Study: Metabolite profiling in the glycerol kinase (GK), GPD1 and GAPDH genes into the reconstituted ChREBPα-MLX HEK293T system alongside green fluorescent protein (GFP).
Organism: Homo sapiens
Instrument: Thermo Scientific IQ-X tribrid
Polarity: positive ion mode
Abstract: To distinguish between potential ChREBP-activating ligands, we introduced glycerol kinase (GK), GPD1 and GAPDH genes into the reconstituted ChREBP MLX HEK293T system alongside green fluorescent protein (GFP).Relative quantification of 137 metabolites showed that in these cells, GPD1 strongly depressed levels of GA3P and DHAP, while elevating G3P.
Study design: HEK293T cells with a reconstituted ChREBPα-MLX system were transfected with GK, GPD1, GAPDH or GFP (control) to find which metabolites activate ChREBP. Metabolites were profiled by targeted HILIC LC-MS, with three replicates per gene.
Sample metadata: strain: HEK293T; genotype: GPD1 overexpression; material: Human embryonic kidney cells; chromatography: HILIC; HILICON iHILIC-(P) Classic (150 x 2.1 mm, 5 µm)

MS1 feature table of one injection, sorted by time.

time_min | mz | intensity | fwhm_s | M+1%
6.83 | 352.093 | 1.8e5 | 19 | -
6.83 | 254.043 | 1.8e5 | 6 | -
6.83 | 208.170 | 1.7e5 | 26 | 17
6.83 | 328.151 | 1.6e5 | 9 | -
6.83 | 246.109 | 1.6e5 | 8 | -
6.83 | 95.060 | 1.5e5 | 15 | -
6.83 | 158.154 | 1.5e5 | 15 | -
6.83 | 360.141 | 1.4e5 | 14 | -
6.83 | 234.078 | 1.4e5 | 8 | -
6.83 | 88.076 | 1.4e5 | 15 | -
6.83 | 92.037 | 1.3e5 | 29 | -
6.83 | 279.094 | 1.3e5 | 14 | 23
6.83 | 260.197 | 1.3e5 | 6 | -
6.83 | 163.054 | 1.3e5 | 17 | -
6.83 | 167.082 | 1.2e5 | 11 | -
6.83 | 250.082 | 1.2e5 | 20 | -
6.83 | 299.135 | 1.1e5 | 6 | -
6.83 | 316.187 | 1.1e5 | 8 | -
6.83 | 187.127 | 1.0e5 | 17 | -
6.83 | 202.180 | 1.0e5 | 27 | -
6.83 | 207.124 | 1.0e5 | 14 | -
6.83 | 413.125 | 1.0e5 | 8 | -
6.83 | 212.165 | 1.0e5 | 17 | -
6.83 | 220.648 | 9.6e4 | 6 | -
6.83 | 306.062 | 9.5e4 | 6 | -
6.83 | 290.172 | 9.4e4 | 6 | -
6.83 | 153.050 | 9.4e4 | 6 | -
6.83 | 221.114 | 9.3e4 | 6 | -
6.83 | 172.153 | 9.0e4 | 51 | -
6.83 | 283.096 | 8.9e4 | 8 | -
6.83 | 157.097 | 8.8e4 | 11 | -
6.83 | 195.123 | 7.9e4 | 26 | -
6.83 | 300.203 | 7.9e4 | 8 | -
6.83 | 166.073 | 7.8e4 | 14 | -
6.83 | 111.055 | 7.8e4 | 15 | -
6.83 | 194.154 | 7.6e4 | 26 | -
6.83 | 399.188 | 7.5e4 | 24 | -
6.83 | 191.038 | 7.4e4 | 5 | -
6.83 | 101.071 | 7.4e4 | 26 | -
6.83 | 217.155 | 7.1e4 | 8 | -
6.83 | 226.181 | 7.0e4 | 18 | -
6.83 | 400.245 | 6.7e4 | 6 | -
6.83 | 112.087 | 6.5e4 | 17 | -
6.83 | 155.082 | 6.3e4 | 9 | -
6.83 | 200.184 | 6.2e4 | 11 | -
6.83 | 407.178 | 6.2e4 | 6 | -
6.83 | 140.071 | 6.0e4 | 8 | -
6.83 | 126.055 | 6.0e4 | 18 | -
6.83 | 246.134 | 6.0e4 | 12 | -
6.83 | 272.126 | 5.9e4 | 9 | -
6.83 | 277.103 | 5.8e4 | 6 | -
6.83 | 166.098 | 5.6e4 | 11 | -
6.83 | 165.114 | 5.5e4 | 11 | -
6.83 | 341.219 | 5.5e4 | 8 | -
6.83 | 98.071 | 5.4e4 | 8 | -
6.83 | 149.024 | 5.3e4 | 8 | -
6.83 | 187.108 | 5.2e4 | 11 | -
6.83 | 365.208 | 5.1e4 | 8 | -
6.83 | 369.225 | 5.1e4 | 9 | -
6.83 | 260.186 | 5.0e4 | 9 | -
6.83 | 402.145 | 5.0e4 | 14 | -
6.83 | 269.108 | 4.9e4 | 12 | -
6.83 | 310.202 | 4.9e4 | 9 | -
6.83 | 113.071 | 4.9e4 | 8 | -
6.83 | 398.097 | 4.7e4 | 8 | -
6.83 | 214.099 | 4.3e4 | 11 | -
6.83 | 334.082 | 4.2e4 | 9 | -
6.83 | 252.049 | 4.2e4 | 8 | -
6.83 | 209.165 | 3.8e4 | 11 | -
6.83 | 85.076 | 3.8e4 | 8 | -
6.83 | 154.087 | 3.7e4 | 9 | -
6.83 | 179.064 | 3.6e4 | 27 | -
6.83 | 160.097 | 3.5e4 | 11 | -
6.83 | 71.069 | 3.5e4 | 17 | -
6.83 | 440.207 | 3.3e4 | 8 | -
6.86 | 184.074 | 6.0e5 | 9 | -
6.86 | 134.081 | 5.2e5 | 11 | 8
6.86 | 76.039 | 4.0e5 | 8 | -
6.86 | 294.119 | 3.4e5 | 6 | -
6.86 | 100.039 | 2.9e5 | 8 | -
6.86 | 162.076 | 2.8e5 | 38 | -
6.86 | 233.059 | 2.7e5 | 8 | -
6.86 | 190.085 | 1.1e5 | 8 | -
6.86 | 118.063 | 1.0e5 | 6 | -
6.86 | 228.111 | 8.2e4 | 12 | -
6.86 | 249.158 | 7.9e4 | 8 | -
6.86 | 304.151 | 6.3e4 | 9 | -
6.86 | 198.076 | 4.7e4 | 20 | -
6.86 | 487.215 | 4.6e4 | 6 | -
6.86 | 170.082 | 3.6e4 | 11 | -
6.88 | 74.060 | 5.2e5 | 5 | -
6.88 | 266.124 | 2.6e5 | 9 | -
6.88 | 574.095 | 1.5e5 | 8 | -
6.88 | 201.621 | 5.7e4 | 9 | -
6.88 | 666.134 | 4.0e4 | 6 | -
6.91 | 163.978 | 2.4e5 | 10 | -
6.91 | 168.077 | 1.9e5 | 9 | -
6.91 | 148.004 | 1.8e5 | 12 | -
6.91 | 265.086 | 1.4e5 | 9 | -
6.91 | 523.048 | 8.0e4 | 10 | -
